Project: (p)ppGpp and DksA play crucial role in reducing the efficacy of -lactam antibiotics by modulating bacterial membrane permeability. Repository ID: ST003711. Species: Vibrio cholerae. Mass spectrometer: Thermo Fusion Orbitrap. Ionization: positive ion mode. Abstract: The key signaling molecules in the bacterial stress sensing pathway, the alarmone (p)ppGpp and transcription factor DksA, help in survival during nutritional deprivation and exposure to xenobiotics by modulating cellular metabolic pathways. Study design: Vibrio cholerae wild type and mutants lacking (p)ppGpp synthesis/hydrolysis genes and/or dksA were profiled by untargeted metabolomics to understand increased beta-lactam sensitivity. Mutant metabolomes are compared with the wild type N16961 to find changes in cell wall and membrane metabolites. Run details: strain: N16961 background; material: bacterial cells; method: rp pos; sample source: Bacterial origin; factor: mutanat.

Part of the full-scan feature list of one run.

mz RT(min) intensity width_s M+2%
165.0910 0.43 3.9e4 11 -
120.9808 0.49 4.7e4 28 -
301.1687 0.52 1.3e5 7 -
285.1912 0.52 1.3e5 7 -
132.1496 0.52 7.3e4 7 -
145.0347 0.52 4.1e4 5 -
84.9599 0.55 8.4e5 5 -
102.9705 0.55 7.0e5 5 -
119.0191 0.55 6.6e5 5 16
105.0035 0.55 5.6e5 5 18
72.0810 0.55 3.9e5 7 -
148.9759 0.55 3.8e5 5 -
89.1075 0.55 3.7e5 7 -
116.9861 0.55 3.6e5 5 -
86.9929 0.55 3.3e5 5 -
101.0085 0.55 2.5e5 5 -
132.9983 0.55 2.2e5 5 -
130.9653 0.55 1.9e5 5 -
133.0347 0.55 1.8e5 5 -
134.9967 0.55 1.5e5 5 -
147.0139 0.55 1.3e5 5 -
151.0088 0.55 7.7e4 5 -
162.9915 0.55 7.4e4 5 -
128.0194 0.55 6.4e4 5 -
137.0296 0.55 6.0e4 5 -
125.9863 0.55 5.5e4 5 -
88.9904 0.55 5.1e4 5 -
147.1129 0.57 1.5e5 9 -
239.1982 0.60 1.2e6 7 -
158.9642 0.60 9.6e5 7 -
297.2401 0.60 3.4e5 9 -
467.1021 0.60 2.7e5 7 19
283.2244 0.60 1.8e5 9 -
393.0833 0.60 1.5e5 7 -
155.0679 0.60 1.4e5 7 -
136.0734 0.60 1.1e5 7 -
309.2037 0.60 9.7e4 7 -
161.0937 0.60 8.0e4 7 -
255.1567 0.60 6.2e4 11 -
141.0887 0.60 5.3e4 7 -
175.1094 0.60 4.9e4 7 -
301.1411 0.60 3.7e4 12 -
216.9227 0.63 1.5e6 5 -
164.9300 0.63 1.1e5 7 -
255.1721 0.63 8.9e4 5 -
313.2140 0.63 7.3e4 5 -
144.0638 0.63 7.0e4 12 -
80.9480 0.66 8.3e5 5 -
142.9482 0.66 1.0e5 11 -
192.0244 0.69 3.6e5 5 -
203.0526 0.69 7.0e4 7 -
148.0605 0.72 3.9e6 7 -
170.0425 0.72 5.3e5 7 -
130.0500 0.72 4.5e5 5 -
98.9843 0.72 3.0e5 9 -
176.1030 0.72 2.6e5 5 -
399.1446 0.72 1.4e5 5 -
102.0551 0.72 8.6e4 5 -
84.0445 0.72 7.7e4 5 -
291.1299 0.72 5.8e4 5 -
198.0852 0.72 5.4e4 7 -
112.0507 0.75 6.3e5 5 -
235.0925 0.78 4.3e5 7 -
175.0714 0.78 3.6e5 5 -
217.0819 0.78 2.2e5 5 -
608.0889 0.78 1.8e5 9 5
391.1824 0.78 1.7e5 5 -
490.1767 0.78 1.0e5 7 -
117.1023 0.78 6.7e4 5 -
257.0744 0.78 5.4e4 5 -
560.0792 0.81 1.4e6 7 4
131.1180 0.81 1.0e6 7 -
324.0592 0.81 6.4e5 7 -
116.0708 0.81 5.3e5 7 -
162.0761 0.81 2.6e5 9 -
203.1026 0.81 1.4e5 5 -
428.0368 0.81 1.3e5 14 -
360.1501 0.81 1.2e5 9 -
427.0952 0.81 1.1e5 5 -
325.1129 0.81 9.6e4 7 -
582.0610 0.81 9.1e4 14 -
667.2292 0.81 8.2e4 5 -
829.2819 0.81 7.3e4 5 -
620.1002 0.81 6.3e4 7 -
306.1296 0.81 6.2e4 7 -
161.0922 0.81 6.1e4 7 -
649.2185 0.81 5.2e4 5 -
268.0849 0.81 5.2e4 5 -
469.0707 0.81 4.7e4 5 -
487.1658 0.81 4.4e4 5 -
336.1402 0.81 4.2e4 7 -
344.2657 0.81 4.1e4 5 -
346.0411 0.81 3.7e4 9 -
689.1217 0.81 3.6e4 5 -
365.1056 0.84 6.8e5 9 2
325.0432 0.84 3.5e5 7 -
247.1289 0.84 1.6e5 5 -
189.1234 0.84 8.7e4 7 -
381.0794 0.84 6.4e4 9 -
347.0251 0.84 6.0e4 18 -
